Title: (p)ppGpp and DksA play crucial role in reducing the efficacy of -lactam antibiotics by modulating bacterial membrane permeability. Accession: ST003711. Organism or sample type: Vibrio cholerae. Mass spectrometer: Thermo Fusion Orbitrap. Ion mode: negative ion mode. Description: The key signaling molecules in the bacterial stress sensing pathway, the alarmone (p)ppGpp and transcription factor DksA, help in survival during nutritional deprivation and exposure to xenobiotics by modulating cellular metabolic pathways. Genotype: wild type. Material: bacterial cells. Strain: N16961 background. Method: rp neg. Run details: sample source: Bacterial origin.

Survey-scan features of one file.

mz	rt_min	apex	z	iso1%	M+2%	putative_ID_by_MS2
499.0199	9.53	4.0e4	-	-	-
464.9979	9.53	3.8e4	-	-	-
470.9886	9.53	3.8e4	-	-	-
380.9962	9.53	3.6e4	-	-	-
293.1760	9.56	1.8e6	1	18	-
361.1634	9.56	1.9e5	-	-	-
432.9916	9.56	3.9e4	-	-	-
416.9967	9.56	3.8e4	-	-	-
447.1345	9.59	5.0e5	-	-	-
394.2964	9.59	3.0e5	-	-	-
360.9904	9.59	6.7e4	-	-	-
601.0293	9.59	6.4e4	-	-	-
146.9658	9.62	2.9e5	-	-	-
372.9904	9.62	7.6e4	-	-	-
340.9842	9.62	7.3e4	-	-	-
569.0229	9.62	7.1e4	-	-	-
485.0042	9.62	5.5e4	-	-	-
452.9980	9.62	4.8e4	-	-	-
356.9793	9.62	4.2e4	-	-	-
285.1263	9.65	2.2e5	-	-	-	C14H22O4P-
323.2594	9.65	8.3e4	1	20	-	C20H35O3-
587.0136	9.65	8.2e4	-	-	-
555.0073	9.65	7.6e4	-	-	-
605.0043	9.65	6.9e4	-	-	-
540.9918	9.65	5.1e4	-	-	-
502.9950	9.65	4.7e4	-	-	-
549.0167	9.65	4.7e4	-	-	-
633.0357	9.65	4.5e4	-	-	-
437.0029	9.65	4.4e4	-	-	-
547.0014	9.65	4.0e4	-	-	-
565.0115	9.65	4.0e4	-	-	-
597.0178	9.65	3.9e4	-	-	-
615.0085	9.65	3.9e4	-	-	-
529.0107	9.65	3.6e4	-	-	-
583.0021	9.65	3.6e4	-	-	-
535.0013	9.68	4.5e4	-	-	-
590.9888	9.68	3.8e4	-	-	-
194.0822	9.71	7.9e5	-	-	-	C10H12NO3-
619.0198	9.71	7.6e4	-	-	-
599.0136	9.71	4.7e4	-	-	-
669.0168	9.71	4.5e4	-	-	-
622.9949	9.71	4.3e4	-	-	-
613.0292	9.71	3.6e4	-	-	-
637.0105	9.74	7.1e4	-	-	-
572.9979	9.74	6.5e4	-	-	-
651.0262	9.74	5.6e4	-	-	-
579.0076	9.74	4.2e4	-	-	-
374.9067	9.74	3.8e4	-	-	-
617.0042	9.74	3.8e4	-	-	-
511.0008	9.74	3.6e4	-	-	-
384.9355	9.77	9.8e4	-	-	-
452.9229	9.77	6.0e4	-	-	-
567.0073	9.77	4.9e4	-	-	-
390.9811	9.77	4.8e4	-	-	-
487.0002	9.77	3.6e4	-	-	-
306.9193	9.80	6.1e4	-	-	-
353.2158	9.80	5.4e4	-	-	-
655.0012	9.80	4.2e4	-	-	-
581.0230	9.80	4.1e4	-	-	-
454.9936	9.80	4.0e4	-	-	-
584.9979	9.80	3.9e4	-	-	-
238.9318	9.83	6.9e4	-	-	-
316.9480	9.86	1.7e5	-	-	-
102.9566	9.89	1.3e5	-	-	-
294.9536	9.89	4.1e4	-	-	-
266.1036	9.92	1.8e5	-	-	-
362.9410	9.92	4.3e4	-	-	-
215.1653	9.98	2.2e5	-	-	-	C12H23O3-
468.2369	9.98	1.8e5	-	-	-
242.9437	9.98	1.0e5	-	-	-
248.9606	10.01	2.5e5	-	-	-
233.1548	10.04	3.6e5	1	15	-
295.1375	10.07	7.5e4	1	15	-
104.9537	10.07	4.6e4	-	-	-
283.1375	10.10	1.6e5	-	-	-	C15H23O3S-
745.5029	10.10	1.5e5	-	-	-	PG 34:2, C40H75O10P [M-H]-
422.2315	10.10	4.4e4	-	-	-
686.4767	10.13	1.2e5	-	-	-
313.2386	10.13	8.4e4	-	-	-
293.1796	10.13	7.7e4	-	-	-	C14H29O4S-
310.9312	10.13	5.9e4	-	-	-
632.4300	10.13	4.4e4	1	44	-
180.9731	10.16	1.2e5	-	-	-
226.9660	10.16	7.6e4	-	-	-
157.0117	10.16	4.5e4	-	-	-
298.1564	10.19	1.7e5	-	-	-
645.4504	10.19	1.0e5	1	36	-	PA 32:1, C35H67O8P [M-H]-
746.5063	10.19	6.8e4	-	-	-
113.9888	10.19	3.9e4	-	-	-
649.5528	10.21	2.7e5	1	45	11	C39H73N2O5-
241.1811	10.21	1.2e5	-	-	-	C14H25O3-
265.1481	10.30	2.5e7	1	13	5
333.1354	10.30	7.3e5	1	13	4
350.1256	10.30	1.8e5	1	12	-
401.1228	10.30	1.7e5	1	14	-
323.1067	10.30	7.8e4	-	-	-
553.2853	10.30	7.4e4	-	-	-	C24H50NaO8S2-
469.1103	10.30	7.1e4	-	-	-
309.1532	10.36	1.7e5	1	18	-
299.2591	10.36	1.1e5	-	-	-
